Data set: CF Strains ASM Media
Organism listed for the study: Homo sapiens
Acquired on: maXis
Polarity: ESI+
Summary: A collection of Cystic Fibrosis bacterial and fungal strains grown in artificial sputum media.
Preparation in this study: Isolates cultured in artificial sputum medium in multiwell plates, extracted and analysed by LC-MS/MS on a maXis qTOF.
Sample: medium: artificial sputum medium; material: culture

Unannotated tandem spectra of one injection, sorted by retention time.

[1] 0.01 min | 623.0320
strong (>30%): 623.031 540.007 477.988 558.019 415.971 455.991
medium (5-30%): 457.980 168.005 413.975 541.010 353.948 186.960 331.955 266.989 475.991 393.974 456.062 289.943 394.969 621.056 248.994 395.975 291.913 373.961 228.973 559.009 269.936 602.011

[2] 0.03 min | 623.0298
strong (>30%): 623.031 540.004 455.991
medium (5-30%): 291.938 477.988 558.014 332.931 331.954 373.966 475.995 394.003 541.006 353.960 393.968 413.980 290.928 457.984 391.989 190.990 458.783 312.013 167.959 478.999 288.935 452.871 596.344 415.972 191.958

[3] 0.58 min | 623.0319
strong (>30%): 623.029 540.009 475.994 477.990
medium (5-30%): 558.020 541.010 291.939 411.969 455.987 559.019 415.977 351.954 331.950 391.976 371.966 413.978 120.002 154.096 271.939 274.931 165.948 353.954 123.994 479.448 205.959 246.953 270.990 245.943

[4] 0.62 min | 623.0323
strong (>30%): 540.006 623.032 475.992
medium (5-30%): 393.974 477.987 331.953 541.003 558.021 455.985 332.940 457.985 395.964 540.082 206.970 478.988 353.954 290.920 291.937 413.985 289.946 394.968 307.002 333.219 309.942 416.963 460.510 560.025 326.063

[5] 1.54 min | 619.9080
strong (>30%): 540.005 558.014
medium (5-30%): 311.950 411.980 477.989 455.991 114.008 331.949 242.974 395.957 596.456 329.954 202.972 390.339 180.975 238.993 493.998 291.933 351.959 602.024 354.029 488.905 506.000 542.020 339.863 393.968 394.962 434.992

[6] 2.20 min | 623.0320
strong (>30%): 540.003 623.039 393.971 558.017 477.985
medium (5-30%): 478.987 416.972 477.013 541.005 411.984 455.992 479.988 191.229 311.943 475.998 290.010 269.939 415.972 125.996 245.132 351.961 289.942 311.003 435.969 272.943 334.956 285.337 291.963

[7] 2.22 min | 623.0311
strong (>30%): 540.004 623.032
medium (5-30%): 475.995 393.973 455.989 478.983 415.976 395.963 558.020 290.926 413.973 333.952 541.004 353.961 477.995 351.958 355.036 312.931 457.991 309.945 316.945 352.968 233.922 191.959 308.938 391.982 164.958 369.977

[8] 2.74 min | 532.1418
strong (>30%): 112.051
medium (5-30%): 196.775 288.124 94.043 268.124 417.148 225.131 247.112 441.309 364.139 81.036 175.063 237.058 193.092 205.070 410.666 222.096 305.051 225.081 443.236 226.117 368.968 85.047 279.129 399.865 354.931 525.274 239.122

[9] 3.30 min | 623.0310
strong (>30%): 623.034 540.007 393.972 415.977 558.019 477.990
medium (5-30%): 351.962 331.958 475.992 457.983 333.956 413.976 236.061 237.082 272.163 446.658 617.752 290.007 510.284 225.085 185.095 96.047 290.142 353.951 557.734 289.939 214.094 330.975

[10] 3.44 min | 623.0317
strong (>30%): 623.032 540.008 477.994 455.988
medium (5-30%): 393.967 475.992 541.014 247.928 277.117 540.065 270.983 274.927 558.021 417.685 268.987 353.950 167.997 559.002 394.188 190.980 295.179 312.126 86.098 201.093 287.949 310.951 412.218 364.685

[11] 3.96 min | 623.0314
strong (>30%): 540.007 558.014 623.035 477.988
medium (5-30%): 457.981 475.990 247.926 478.995 540.993 207.984 393.972 235.112 444.874 415.971 419.239 373.970 211.126 86.097 224.110 467.747 568.243 608.224 306.856 421.190 171.952 170.060 456.033 296.978

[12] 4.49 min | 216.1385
strong (>30%): 159.069 172.076 184.075
medium (5-30%): 216.138 131.071 158.059 160.072 130.065 173.081 185.076 99.007 120.042 132.061 146.070 167.074 131.001 47.983 71.943 182.110 91.056 92.069 176.943 177.046 103.061 214.071 104.054
weak (<5%): 186.088 124.972

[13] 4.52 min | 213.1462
strong (>30%): 159.068 130.064 172.073
medium (5-30%): 184.072 158.058 103.050 150.978 162.050 131.078 145.058 144.042 120.046 157.884 173.083 197.065 191.070 69.096 93.072 116.044 186.132 84.964 168.075 152.901 118.923 118.042 123.079 141.073 96.025

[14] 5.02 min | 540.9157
strong (>30%): 379.030 381.033 153.000
medium (5-30%): 352.949 353.949 354.948 200.954 382.029 380.037 210.067 333.097 109.008 355.974 182.118 157.927 375.943 355.009 532.767 538.919 152.074 295.910 377.011 153.069 176.029 181.081 413.992 136.073 160.040

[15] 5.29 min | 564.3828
strong (>30%): 202.109 190.958 252.024 74.911 463.008 130.070 275.046 174.149 222.159 156.947 210.959 454.154 260.116 381.110 291.889 387.023 172.962 358.968 480.036 379.095 221.108 246.919 416.873 477.887 250.190 436.993 386.046 447.015

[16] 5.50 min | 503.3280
strong (>30%): 260.163 244.169
medium (5-30%): 245.174 261.165 216.041 226.933 302.255 377.922 242.035 266.291 296.898 186.979 269.010 215.011 242.149 260.224 156.131 245.209 159.065 246.175 233.068 340.288 200.952 244.856 259.042 210.860 256.878 168.980

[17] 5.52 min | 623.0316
strong (>30%): 623.029 540.008 475.992 558.013 477.987 269.936 331.950
medium (5-30%): 541.014 415.973 186.962 227.991 455.985 215.198 416.953 620.644 621.414 298.204 522.470 337.091 98.981 333.947 355.935 200.205 478.999 413.989 140.064 160.045 200.994

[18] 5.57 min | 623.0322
strong (>30%): 623.033 621.422 540.006 558.014
medium (5-30%): 455.988 475.991 478.994 331.952 415.959 271.147 333.948 621.496 383.274 222.936 332.933 422.002 250.178 249.961 351.077 283.149 567.948 115.040 290.952 290.020 540.082 343.129 482.439 504.816

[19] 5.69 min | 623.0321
strong (>30%): 623.027 540.004 477.988
medium (5-30%): 475.989 393.965 333.944 558.014 227.968 621.421 263.954 585.986 395.955 123.079 478.984 268.930 351.963 353.943 362.846 217.983 288.928 289.943 603.408 542.011 290.929 351.874 371.201 406.118 555.074

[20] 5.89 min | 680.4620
strong (>30%): 680.466 336.220 149.033 559.251 129.108 609.337 51.957 678.763
medium (5-30%): 238.999 192.041 515.010 285.186 292.963 465.060 506.828 493.593 525.096 564.132 131.001 265.151 237.999 342.202 430.213 365.913 190.993 470.028 585.372 408.707

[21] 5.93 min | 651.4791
strong (>30%): 337.235
medium (5-30%): 338.240 335.217 339.242 319.224
weak (<5%): 336.221 320.227 333.201 284.022 270.698 580.279 193.972 465.196 175.147 153.179 255.281 340.868 649.346 314.896 291.020 292.684 154.012 319.292 336.897 337.046 337.135 339.113

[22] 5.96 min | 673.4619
strong (>30%): 359.217 341.204 342.208
medium (5-30%): 360.217 360.265 361.232 233.931 360.156 454.315 430.155 337.233 336.209 131.069 261.217 373.205 549.143 216.902 320.229 130.889 171.117 317.207 339.253 353.196 356.273 599.032 357.204 551.367 630.959

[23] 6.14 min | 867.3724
strong (>30%): 453.168 437.198
medium (5-30%): 454.173 455.173 327.374 312.056 454.336 455.129 159.083 444.090 452.689 557.076 286.100 521.998 255.145 730.298 233.150 453.277 438.198 615.076
weak (<5%): 768.887 759.036 664.857 858.455 456.159 281.129 455.252 456.899

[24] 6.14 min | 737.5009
strong (>30%): 737.501 437.194
medium (5-30%): 438.201 437.276 453.189 467.897 117.094 324.162 368.278 147.112 452.190 430.003 231.103 392.821 459.243 170.117 131.003 449.038 601.842 476.350 545.664 353.165 184.084 479.962 639.928 471.188 644.023 439.219

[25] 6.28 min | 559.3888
strong (>30%): 272.201 288.195 270.186 273.204 289.203
medium (5-30%): 288.237 414.303 272.237 437.184 274.216 252.981 424.825 356.243 426.239 538.140 229.123 242.283 305.024 387.035 496.230 288.742 180.910 149.011 271.194 281.059 229.977 380.869 192.044

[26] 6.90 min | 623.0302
strong (>30%): 540.002 623.028 558.018 477.992 393.970 331.959
medium (5-30%): 459.247 395.963 292.922 177.141 246.154 458.085 227.986 458.985 288.134 140.067 229.926 319.224 324.240 541.006 478.987 439.119 620.803 287.949 291.933 226.972 330.948 175.152

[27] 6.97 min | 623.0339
strong (>30%): 623.026 540.002 558.017 395.958 413.978
medium (5-30%): 477.988 478.998 331.962 351.844 541.012 319.228 274.967 425.332 619.363 241.881 393.980 560.031 291.929 491.316 204.092 204.971 290.921 486.104 125.991 411.992 468.198 272.845 277.213

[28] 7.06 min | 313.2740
strong (>30%): 159.068 186.090 172.076
medium (5-30%): 198.089 200.103 130.063 150.066 107.085 162.055 158.063 135.040 160.045 128.109 214.126 228.163 95.083 200.135 298.219 278.283 201.104 202.064 79.053 120.046 104.889 174.057 186.930 256.174 124.992

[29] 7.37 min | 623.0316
strong (>30%): 540.006 623.031 558.008 395.965 415.968 291.940 212.967 475.987
medium (5-30%): 477.994 292.919 292.266 339.182 320.224 390.889 331.959 191.144 252.122 411.254 541.001 568.564 271.929 334.931 346.910 369.989 411.988 329.956 346.418 248.925

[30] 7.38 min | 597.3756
strong (>30%): 319.224 595.384
medium (5-30%): 320.230 301.140 343.126 205.096 320.199 342.209 86.100 101.072 538.288 302.301 198.967 575.265 301.065 298.085 310.314 320.262 317.384 332.211 458.370 500.160 184.079 203.014 331.172 287.716 302.149 449.220
